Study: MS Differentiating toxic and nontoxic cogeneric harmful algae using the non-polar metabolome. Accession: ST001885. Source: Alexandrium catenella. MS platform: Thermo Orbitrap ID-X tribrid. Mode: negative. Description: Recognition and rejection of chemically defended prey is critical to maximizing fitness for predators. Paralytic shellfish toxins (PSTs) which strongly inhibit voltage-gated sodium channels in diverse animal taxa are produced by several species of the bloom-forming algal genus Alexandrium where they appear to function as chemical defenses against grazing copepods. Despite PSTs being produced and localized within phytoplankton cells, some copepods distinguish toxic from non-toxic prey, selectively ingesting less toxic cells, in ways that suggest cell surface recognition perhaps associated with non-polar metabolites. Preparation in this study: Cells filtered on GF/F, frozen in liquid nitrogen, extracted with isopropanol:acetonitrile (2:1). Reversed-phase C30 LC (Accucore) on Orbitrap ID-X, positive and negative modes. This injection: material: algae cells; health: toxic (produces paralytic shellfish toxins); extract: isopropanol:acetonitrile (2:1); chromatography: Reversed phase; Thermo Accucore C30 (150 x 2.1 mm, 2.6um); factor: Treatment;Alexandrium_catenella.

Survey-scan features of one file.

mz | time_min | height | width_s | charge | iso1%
1034.525 | 4.14 | 2.3e5 | 4 | 1 | 80
817.548 | 4.14 | 1.5e5 | 4 | 1 | 54
1059.592 | 4.14 | 1.4e5 | 4 | 1 | 80
1230.982 | 4.14 | 1.1e5 | 3 | 1 | 91
937.587 | 4.14 | 1.0e5 | 3 | - | -
431.016 | 4.14 | 8.9e4 | 19 | - | -
1342.004 | 4.14 | 8.9e4 | 3 | 1 | 122
887.517 | 4.14 | 8.5e4 | 6 | 1 | 66
812.509 | 4.15 | 3.1e5 | 5 | 1 | 60
776.532 | 4.15 | 2.2e5 | 3 | 1 | 57
893.545 | 4.15 | 1.5e5 | 5 | 1 | 48
481.013 | 4.15 | 1.0e5 | 8 | - | -
619.019 | 4.15 | 8.3e4 | 34 | - | -
936.515 | 4.16 | 3.6e5 | 4 | 1 | 53
1597.070 | 4.16 | 1.1e5 | 3 | 1 | 101
958.513 | 4.16 | 9.1e4 | 4 | 1 | 65
839.527 | 4.16 | 7.8e4 | 4 | - | -
825.546 | 4.17 | 4.1e5 | 4 | - | -
1600.078 | 4.17 | 3.2e5 | 3 | 1 | 75
1125.713 | 4.17 | 1.8e5 | 6 | 1 | 76
704.488 | 4.17 | 1.3e5 | 6 | - | -
856.511 | 4.17 | 8.2e4 | 4 | - | -
218.989 | 4.17 | 7.8e4 | 17 | - | -
728.507 | 4.18 | 2.4e5 | 6 | 1 | 54
858.610 | 4.18 | 8.2e4 | 5 | - | -
702.491 | 4.19 | 3.5e5 | 7 | - | -
665.511 | 4.19 | 1.0e5 | 10 | - | -
703.485 | 4.20 | 2.8e5 | 7 | - | -
852.584 | 4.20 | 8.6e4 | 4 | - | -
1588.113 | 4.20 | 8.3e4 | 2 | 1 | 80
861.560 | 4.21 | 3.1e5 | 7 | 1 | 52
915.546 | 4.21 | 8.8e4 | 3 | - | -
800.545 | 4.22 | 4.0e5 | 4 | 1 | 44
583.414 | 4.22 | 1.4e5 | 4 | - | -
906.556 | 4.22 | 1.3e5 | 3 | 1 | 52
703.494 | 4.22 | 9.3e4 | 4 | - | -
1179.835 | 4.22 | 8.6e4 | 4 | - | -
792.561 | 4.23 | 3.3e5 | 4 | 1 | 31
764.568 | 4.23 | 2.9e5 | 4 | 1 | 50
924.551 | 4.23 | 2.7e5 | 4 | 1 | 48
838.551 | 4.23 | 2.0e5 | 5 | 1 | 64
946.549 | 4.23 | 1.4e5 | 6 | 1 | 57
714.544 | 4.23 | 9.8e4 | 4 | - | -
771.527 | 4.23 | 9.7e4 | 6 | - | -
1177.766 | 4.23 | 8.3e4 | 3 | - | -
445.012 | 4.23 | 8.2e4 | 7 | - | -
318.982 | 4.23 | 7.8e4 | 27 | - | -
908.611 | 4.24 | 2.0e5 | 3 | 1 | 52
688.477 | 4.24 | 1.6e5 | 3 | 1 | 36
963.586 | 4.24 | 1.2e5 | 6 | 1 | 78
1231.716 | 4.24 | 1.0e5 | 5 | 1 | 97
435.007 | 4.24 | 9.5e4 | 24 | - | -
870.592 | 4.24 | 8.9e4 | 5 | 1 | 88
351.008 | 4.24 | 8.4e4 | 18 | - | -
1029.598 | 4.24 | 8.1e4 | 6 | 1 | 69
734.467 | 4.24 | 8.0e4 | 4 | - | -
620.489 | 4.25 | 3.3e5 | 4 | 1 | 42
832.616 | 4.25 | 1.8e5 | 4 | 1 | 59
593.082 | 4.25 | 8.8e4 | 13 | - | -
244.986 | 4.25 | 8.6e4 | 39 | - | -
1178.831 | 4.25 | 8.5e4 | 4 | - | -
675.465 | 4.25 | 4.7e5 | 4 | 1 | 43
846.610 | 4.25 | 2.6e5 | 4 | 1 | 53
758.579 | 4.25 | 1.5e5 | 5 | - | -
834.541 | 4.25 | 1.3e5 | 4 | - | -
917.544 | 4.26 | 3.4e5 | 6 | 1 | 71
821.467 | 4.26 | 2.0e5 | 6 | 1 | 63
819.484 | 4.26 | 1.4e5 | 5 | 1 | 56
674.468 | 4.26 | 1.2e5 | 4 | - | -
711.484 | 4.26 | 9.6e4 | 7 | - | -
610.505 | 4.26 | 9.4e4 | 8 | - | -
600.499 | 4.27 | 4.1e5 | 3 | - | -
787.514 | 4.27 | 3.3e5 | 4 | - | -
828.621 | 4.27 | 2.0e5 | 4 | 1 | 63
355.019 | 4.27 | 1.7e5 | 18 | - | -
750.500 | 4.27 | 1.6e5 | 5 | - | -
743.453 | 4.27 | 1.3e5 | 6 | 1 | 61
933.517 | 4.27 | 1.3e5 | 4 | 1 | 60
762.487 | 4.27 | 1.2e5 | 2 | - | -
810.538 | 4.27 | 1.2e5 | 3 | - | -
707.489 | 4.27 | 1.1e5 | 5 | - | -
479.090 | 4.27 | 9.4e4 | 16 | - | -
350.988 | 4.27 | 8.8e4 | 68 | - | -
1043.560 | 4.27 | 8.2e4 | 5 | 1 | 73
911.520 | 4.28 | 3.0e5 | 5 | 1 | 60
649.515 | 4.28 | 1.3e5 | 5 | - | -
789.511 | 4.28 | 1.1e5 | 5 | - | -
1041.545 | 4.29 | 2.0e5 | 8 | 1 | 71
455.014 | 4.29 | 1.3e5 | 38 | - | -
1153.972 | 4.29 | 1.3e5 | 2 | 1 | 92
843.560 | 4.29 | 1.2e5 | 9 | 1 | 59
849.513 | 4.29 | 9.9e4 | 12 | - | -
563.540 | 4.29 | 9.3e4 | 4 | - | -
814.532 | 4.29 | 8.9e4 | 4 | 2 | 49
609.484 | 4.29 | 8.7e4 | 6 | - | -
1242.726 | 4.29 | 8.5e4 | 3 | - | -
629.024 | 4.29 | 8.0e4 | 14 | - | -
806.543 | 4.30 | 2.2e5 | 5 | 1 | 52
1121.334 | 4.30 | 1.1e5 | 5 | 1 | 46
601.029 | 4.30 | 9.8e4 | 44 | - | -
872.554 | 4.30 | 8.5e4 | 4 | - | -
1355.720 | 4.31 | 3.3e5 | 4 | 1 | 45
663.495 | 4.31 | 2.9e5 | 6 | 1 | 42
922.552 | 4.31 | 1.9e5 | 5 | 1 | 70
1065.635 | 4.31 | 1.1e5 | 4 | 1 | 71
756.480 | 4.31 | 8.9e4 | 3 | - | -
844.535 | 4.31 | 7.9e4 | 5 | - | -
769.547 | 4.32 | 1.5e5 | 5 | 1 | 49
866.600 | 4.32 | 1.5e5 | 5 | 1 | 56
758.488 | 4.32 | 1.4e5 | 5 | 1 | 42
473.005 | 4.32 | 1.2e5 | 7 | - | -
968.542 | 4.32 | 1.2e5 | 3 | 1 | 75
283.001 | 4.32 | 9.6e4 | 19 | - | -
866.564 | 4.32 | 9.5e4 | 3 | - | -
1241.727 | 4.32 | 9.4e4 | 3 | - | -
681.542 | 4.32 | 8.3e4 | 6 | - | -
664.516 | 4.32 | 8.1e4 | 8 | - | -
236.996 | 4.33 | 1.1e5 | 8 | - | -
529.031 | 4.33 | 8.4e4 | 35 | - | -
823.558 | 4.34 | 5.1e5 | 4 | 1 | 52
714.508 | 4.34 | 1.9e5 | 5 | 1 | 36
813.494 | 4.34 | 1.3e5 | 4 | - | -
440.998 | 4.34 | 8.8e4 | 34 | - | -
445.012 | 4.34 | 8.4e4 | 8 | - | -
186.999 | 4.34 | 7.8e4 | 30 | - | -
699.516 | 4.35 | 2.3e5 | 5 | 1 | 41
767.504 | 4.35 | 1.9e5 | 4 | 1 | 49
755.532 | 4.35 | 1.5e5 | 5 | 1 | 40
533.043 | 4.35 | 1.1e5 | 10 | - | -
447.027 | 4.35 | 9.6e4 | 16 | - | -
483.009 | 4.35 | 9.6e4 | 28 | - | -
891.546 | 4.35 | 9.1e4 | 4 | - | -
218.989 | 4.35 | 8.8e4 | 26 | - | -
839.509 | 4.35 | 8.4e4 | 4 | - | -
872.627 | 4.35 | 7.8e4 | 2 | - | -
383.353 | 4.36 | 2.6e5 | 13 | - | -
341.145 | 4.36 | 1.0e5 | 15 | - | -
333.018 | 4.36 | 8.1e4 | 14 | - | -
581.022 | 4.36 | 7.9e4 | 31 | - | -
633.485 | 4.37 | 3.0e5 | 5 | 1 | 33
345.104 | 4.37 | 2.5e5 | 15 | - | -
431.032 | 4.37 | 9.0e4 | 24 | - | -
299.099 | 4.37 | 4.6e5 | 15 | 1 | 10
869.500 | 4.37 | 3.3e5 | 3 | 1 | 52
933.539 | 4.37 | 2.5e5 | 6 | 1 | 72
749.473 | 4.37 | 1.8e5 | 3 | 1 | 63
248.961 | 4.37 | 1.7e5 | 5 | - | -
774.495 | 4.37 | 1.6e5 | 4 | 1 | 68
483.454 | 4.37 | 1.5e5 | 5 | 1 | 36
212.911 | 4.37 | 1.5e5 | 12 | - | -
525.454 | 4.37 | 1.4e5 | 5 | 1 | 38
579.027 | 4.37 | 9.1e4 | 21 | - | -
706.537 | 4.37 | 8.7e4 | 6 | - | -
405.071 | 4.37 | 8.6e4 | 18 | - | -
247.000 | 4.37 | 8.6e4 | 35 | - | -
370.994 | 4.37 | 7.9e4 | 35 | - | -
916.583 | 4.38 | 4.2e5 | 4 | 1 | 57
589.501 | 4.38 | 3.2e5 | 2 | - | -
1470.012 | 4.38 | 2.6e5 | 3 | 1 | 89
743.532 | 4.38 | 2.0e5 | 4 | 1 | 57
521.470 | 4.38 | 1.5e5 | 7 | - | -
849.535 | 4.38 | 1.2e5 | 4 | - | -
852.584 | 4.38 | 7.9e4 | 3 | - | -
725.532 | 4.39 | 2.8e5 | 5 | 1 | 43
837.585 | 4.39 | 1.6e5 | 4 | - | -
1498.006 | 4.39 | 1.2e5 | 3 | 1 | 97
564.463 | 4.40 | 3.2e5 | 4 | - | -
719.452 | 4.40 | 2.2e5 | 4 | 1 | 44
821.534 | 4.40 | 1.3e5 | 4 | - | -
1347.958 | 4.40 | 1.3e5 | 3 | 1 | 84
734.499 | 4.40 | 9.4e4 | 3 | - | -
1354.998 | 4.41 | 1.1e5 | 3 | - | -
766.505 | 4.41 | 1.1e5 | 3 | - | -
1197.911 | 4.41 | 8.8e4 | 2 | - | -
660.501 | 4.42 | 4.7e5 | 3 | 1 | 38
1185.994 | 4.42 | 3.1e5 | 3 | 1 | 69
836.581 | 4.42 | 3.1e5 | 5 | - | -
772.522 | 4.42 | 2.9e5 | 4 | - | -
876.551 | 4.42 | 2.6e5 | 6 | 1 | 54
676.492 | 4.42 | 2.0e5 | 4 | 1 | 42
1167.986 | 4.42 | 2.0e5 | 3 | 1 | 64
910.590 | 4.42 | 1.8e5 | 4 | 1 | 52
367.264 | 4.42 | 1.6e5 | 6 | - | -
770.480 | 4.42 | 1.3e5 | 4 | - | -
784.496 | 4.42 | 1.3e5 | 3 | - | -
642.490 | 4.42 | 1.3e5 | 3 | - | -
659.505 | 4.42 | 1.3e5 | 3 | - | -
734.430 | 4.42 | 1.2e5 | 3 | - | -
731.522 | 4.42 | 1.1e5 | 8 | - | -
173.436 | 4.42 | 9.8e4 | 4 | - | -
811.558 | 4.42 | 8.1e4 | 4 | - | -
1366.979 | 4.42 | 7.9e4 | 9 | - | -
815.506 | 4.43 | 3.9e5 | 7 | - | -
746.488 | 4.43 | 3.2e5 | 7 | 1 | 45
915.545 | 4.43 | 2.1e5 | 7 | 1 | 63
883.493 | 4.43 | 1.1e5 | 6 | - | -
882.683 | 4.43 | 1.0e5 | 3 | - | -
616.492 | 4.43 | 9.1e4 | 3 | - | -
614.496 | 4.43 | 8.9e4 | 2 | - | -
597.017 | 4.43 | 8.0e4 | 83 | - | -
262.995 | 4.43 | 8.0e4 | 10 | - | -
636.277 | 4.44 | 2.3e5 | 4 | 1 | 40
800.553 | 4.44 | 1.1e5 | 6 | - | -
515.016 | 4.44 | 8.7e4 | 18 | - | -
1437.064 | 4.44 | 8.4e4 | 2 | - | -
901.549 | 4.45 | 1.5e5 | 7 | - | -
986.522 | 4.45 | 9.5e4 | 8 | - | -
724.402 | 4.45 | 9.5e4 | 4 | - | -
1043.560 | 4.45 | 9.4e4 | 8 | 1 | 93
816.509 | 4.46 | 1.7e5 | 7 | - | -
1213.984 | 4.47 | 2.6e5 | 4 | 1 | 91
688.425 | 4.47 | 2.2e5 | 3 | 1 | 58
767.532 | 4.47 | 1.9e5 | 6 | 1 | 34
689.511 | 4.47 | 1.8e5 | 7 | - | -
774.479 | 4.47 | 1.3e5 | 6 | 1 | 44
417.000 | 4.47 | 7.9e4 | 6 | - | -
1522.061 | 4.48 | 1.7e5 | 3 | 1 | 125
706.435 | 4.48 | 1.6e5 | 4 | 1 | 38
231.932 | 4.48 | 1.1e5 | 4 | - | -
762.529 | 4.48 | 1.1e5 | 3 | - | -
1193.667 | 4.48 | 9.2e4 | 4 | 1 | 99
172.830 | 4.48 | 8.9e4 | 3 | - | -
902.567 | 4.49 | 4.4e5 | 4 | 1 | 61
485.274 | 4.49 | 3.2e5 | 3 | - | -
837.529 | 4.49 | 2.8e5 | 4 | 1 | 74
1548.076 | 4.49 | 2.2e5 | 3 | 1 | 91
909.509 | 4.49 | 1.6e5 | 6 | 1 | 67
1576.095 | 4.49 | 1.6e5 | 3 | 1 | 57
765.483 | 4.49 | 1.5e5 | 2 | - | -
170.833 | 4.49 | 1.4e5 | 3 | - | -
590.446 | 4.49 | 1.3e5 | 2 | - | -
728.514 | 4.49 | 1.2e5 | 4 | - | -
902.553 | 4.49 | 8.7e4 | 7 | - | -
793.514 | 4.49 | 8.1e4 | 2 | - | -
965.418 | 4.49 | 8.0e4 | 2 | - | -
863.545 | 4.49 | 3.4e5 | 3 | 1 | 76
819.530 | 4.49 | 3.2e5 | 4 | 1 | 58
1080.634 | 4.49 | 3.1e5 | 4 | 1 | 69
439.252 | 4.49 | 2.8e5 | 3 | - | -
602.455 | 4.49 | 2.6e5 | 3 | - | -
173.435 | 4.49 | 2.0e5 | 5 | - | -
985.519 | 4.49 | 1.9e5 | 7 | - | -
529.281 | 4.49 | 1.7e5 | 3 | - | -
1001.640 | 4.49 | 1.4e5 | 4 | 1 | 93
787.503 | 4.49 | 1.3e5 | 3 | - | -
788.508 | 4.49 | 1.2e5 | 3 | - | -
1133.789 | 4.49 | 1.2e5 | 4 | - | -
481.013 | 4.49 | 1.1e5 | 16 | - | -
413.025 | 4.49 | 9.4e4 | 7 | - | -
1077.672 | 4.49 | 8.5e4 | 7 | 1 | 80
977.638 | 4.49 | 8.4e4 | 9 | - | -
156.981 | 4.49 | 8.1e4 | 9 | - | -
666.404 | 4.50 | 3.2e5 | 3 | 1 | 39
159.975 | 4.50 | 2.5e5 | 4 | - | -
963.603 | 4.50 | 2.4e5 | 3 | 1 | 60
843.561 | 4.50 | 2.2e5 | 3 | 1 | 51
674.464 | 4.50 | 2.0e5 | 2 | - | -
967.634 | 4.50 | 1.8e5 | 4 | 1 | 70
941.561 | 4.50 | 1.6e5 | 4 | 1 | 44
957.524 | 4.50 | 1.6e5 | 3 | 1 | 52
479.352 | 4.50 | 1.5e5 | 3 | - | -
649.614 | 4.50 | 1.3e5 | 4 | - | -
549.359 | 4.50 | 1.2e5 | 3 | - | -
1341.021 | 4.50 | 1.0e5 | 2 | - | -
690.514 | 4.50 | 9.7e4 | 6 | - | -
705.501 | 4.50 | 8.1e4 | 4 | - | -
861.574 | 4.50 | 7.8e4 | 3 | - | -
1155.987 | 4.51 | 4.3e5 | 3 | 1 | 81
1067.633 | 4.51 | 3.5e5 | 3 | 1 | 74
1017.650 | 4.51 | 3.1e5 | 4 | 1 | 60
523.359 | 4.51 | 2.9e5 | 4 | 1 | 21
991.634 | 4.51 | 2.6e5 | 4 | 1 | 63
917.618 | 4.51 | 2.3e5 | 3 | 1 | 64
965.618 | 4.51 | 1.9e5 | 4 | 1 | 56
731.558 | 4.51 | 1.6e5 | 3 | - | -
937.588 | 4.51 | 1.3e5 | 3 | - | -
1002.553 | 4.51 | 1.0e5 | 2 | - | -
368.999 | 4.51 | 9.0e4 | 40 | - | -
333.018 | 4.51 | 8.8e4 | 51 | - | -
1001.550 | 4.51 | 8.7e4 | 3 | - | -
621.429 | 4.51 | 8.6e4 | 2 | - | -
933.611 | 4.51 | 8.0e4 | 8 | 1 | 71
934.542 | 4.51 | 8.0e4 | 7 | - | -
771.451 | 4.52 | 4.0e5 | 4 | 1 | 55
739.516 | 4.52 | 3.5e5 | 4 | 1 | 68
505.352 | 4.52 | 2.1e5 | 3 | - | -
679.433 | 4.52 | 1.8e5 | 4 | - | -
522.363 | 4.52 | 1.4e5 | 4 | - | -
991.581 | 4.52 | 1.0e5 | 5 | 1 | 80
1393.997 | 4.52 | 8.8e4 | 3 | - | -
831.543 | 4.52 | 7.8e4 | 6 | - | -
862.597 | 4.53 | 1.9e5 | 5 | 1 | 55
579.510 | 4.53 | 1.4e5 | 4 | - | -
833.523 | 4.53 | 1.2e5 | 4 | 1 | 76
1133.966 | 4.53 | 1.0e5 | 4 | - | -
324.254 | 4.53 | 8.6e4 | 3 | - | -
1603.173 | 4.53 | 8.2e4 | 6 | - | -
1178.955 | 4.54 | 4.0e5 | 4 | 1 | 84
293.176 | 4.54 | 3.3e5 | 8 | 1 | 28
631.458 | 4.54 | 1.4e5 | 4 | 1 | 47
815.514 | 4.54 | 1.3e5 | 5 | 1 | 74
1104.269 | 4.54 | 9.5e4 | 4 | - | -
959.626 | 4.54 | 8.9e4 | 9 | - | -
555.007 | 4.54 | 8.7e4 | 8 | - | -
675.465 | 4.55 | 4.6e5 | 6 | 1 | 41
845.546 | 4.55 | 3.1e5 | 7 | 1 | 50
875.553 | 4.55 | 2.2e5 | 4 | - | -
840.582 | 4.55 | 1.6e5 | 5 | - | -
1485.102 | 4.55 | 1.5e5 | 3 | 1 | 98
1008.601 | 4.55 | 1.4e5 | 5 | 1 | 46
795.563 | 4.55 | 1.1e5 | 5 | 1 | 67
702.508 | 4.55 | 1.1e5 | 4 | - | -
1269.950 | 4.55 | 1.1e5 | 5 | 1 | 106
521.470 | 4.55 | 1.0e5 | 7 | - | -
781.519 | 4.56 | 2.7e5 | 5 | 1 | 50
674.469 | 4.56 | 1.0e5 | 4 | - | -
1104.794 | 4.56 | 9.9e4 | 4 | 1 | 59
452.998 | 4.56 | 8.2e4 | 69 | - | -
1323.942 | 4.56 | 7.9e4 | 3 | 1 | 95
1297.943 | 4.57 | 2.4e5 | 4 | 1 | 100
683.477 | 4.57 | 1.3e5 | 7 | - | -
351.008 | 4.57 | 1.1e5 | 11 | - | -
239.060 | 4.57 | 9.2e4 | 4 | - | -
1214.988 | 4.57 | 8.5e4 | 3 | - | -
1139.730 | 4.57 | 7.8e4 | 6 | 1 | 57
1601.167 | 4.58 | 1.4e5 | 7 | 1 | 126
703.504 | 4.58 | 1.0e5 | 6 | - | -
868.577 | 4.58 | 9.7e4 | 4 | - | -
841.585 | 4.58 | 8.3e4 | 6 | - | -
1295.024 | 4.59 | 1.4e5 | 4 | 1 | 78
965.492 | 4.59 | 9.3e4 | 4 | 1 | 75
592.494 | 4.60 | 2.1e5 | 5 | 1 | 49
790.561 | 4.60 | 9.1e4 | 7 | 1 | 50
710.496 | 4.60 | 8.3e4 | 5 | - | -
831.501 | 4.60 | 8.2e4 | 4 | - | -
521.138 | 4.60 | 8.0e4 | 5 | - | -
701.547 | 4.60 | 8.0e4 | 4 | - | -
1502.086 | 4.61 | 3.0e5 | 3 | 1 | 103
385.010 | 4.61 | 1.2e5 | 9 | - | -
698.490 | 4.61 | 8.1e4 | 4 | - | -
909.517 | 4.61 | 2.2e5 | 4 | 1 | 51
790.532 | 4.61 | 2.2e5 | 4 | 1 | 38
612.476 | 4.61 | 1.5e5 | 3 | 1 | 39
576.499 | 4.61 | 1.3e5 | 4 | 1 | 43
1115.608 | 4.61 | 1.0e5 | 6 | 1 | 89
467.448 | 4.61 | 9.7e4 | 9 | - | -
827.510 | 4.61 | 9.6e4 | 7 | - | -
481.030 | 4.61 | 8.8e4 | 42 | - | -
563.032 | 4.61 | 7.9e4 | 6 | - | -
761.494 | 4.62 | 3.5e5 | 7 | - | -
798.610 | 4.62 | 3.3e5 | 5 | 1 | 55
690.493 | 4.62 | 2.7e5 | 4 | 1 | 47
736.483 | 4.62 | 2.0e5 | 4 | 1 | 55
769.468 | 4.62 | 1.7e5 | 8 | - | -
981.523 | 4.62 | 1.5e5 | 4 | - | -
1132.627 | 4.62 | 1.3e5 | 4 | 1 | 62
485.005 | 4.62 | 9.4e4 | 5 | - | -
399.026 | 4.62 | 9.3e4 | 6 | - | -
593.082 | 4.62 | 9.1e4 | 5 | - | -
830.564 | 4.62 | 7.9e4 | 5 | 1 | 40
605.526 | 4.63 | 1.6e5 | 8 | 1 | 39
727.496 | 4.63 | 1.2e5 | 4 | 1 | 37
823.550 | 4.63 | 8.2e4 | 3 | - | -
789.529 | 4.63 | 7.9e4 | 4 | - | -
578.478 | 4.64 | 2.7e5 | 4 | 1 | 45
337.029 | 4.64 | 1.1e5 | 11 | - | -
892.541 | 4.64 | 1.0e5 | 3 | - | -
351.008 | 4.64 | 9.1e4 | 2 | - | -
356.998 | 4.64 | 8.7e4 | 6 | - | -
497.025 | 4.64 | 8.2e4 | 47 | - | -
867.546 | 4.65 | 1.7e5 | 4 | 1 | 54
901.566 | 4.65 | 1.4e5 | 4 | 1 | 51
849.574 | 4.66 | 2.1e5 | 6 | 1 | 62
852.584 | 4.66 | 1.1e5 | 4 | 1 | 54
513.020 | 4.66 | 8.5e4 | 9 | - | -
977.652 | 4.66 | 8.3e4 | 3 | 1 | 78
604.520 | 4.67 | 2.0e5 | 3 | - | -
748.446 | 4.68 | 1.6e5 | 4 | 1 | 36
1094.650 | 4.68 | 1.2e5 | 5 | 1 | 62
788.495 | 4.68 | 1.2e5 | 7 | - | -
1259.747 | 4.68 | 1.1e5 | 4 | 1 | 86
766.505 | 4.68 | 9.6e4 | 6 | - | -
1135.350 | 4.68 | 9.6e4 | 5 | 1 | 53
640.625 | 4.68 | 8.2e4 | 3 | - | -
798.512 | 4.69 | 1.5e5 | 8 | 1 | 52
738.417 | 4.69 | 1.3e5 | 6 | - | -
739.421 | 4.70 | 9.9e4 | 3 | - | -
751.444 | 4.70 | 9.7e4 | 5 | - | -
715.039 | 4.70 | 8.2e4 | 16 | - | -
1242.016 | 4.71 | 4.7e5 | 5 | 1 | 86
1656.163 | 4.71 | 3.0e5 | 4 | 1 | 98
1347.055 | 4.71 | 2.5e5 | 3 | 1 | 76
1818.553 | 4.71 | 1.5e5 | 4 | 1 | 56
1320.031 | 4.71 | 1.3e5 | 4 | 1 | 104
628.512 | 4.71 | 1.1e5 | 5 | - | -
1206.036 | 4.71 | 1.1e5 | 3 | 1 | 87
1678.144 | 4.71 | 1.1e5 | 4 | - | -
1184.018 | 4.71 | 9.1e4 | 5 | 1 | 99
1666.961 | 4.71 | 7.9e4 | 36 | - | -
595.038 | 4.71 | 7.8e4 | 4 | - | -
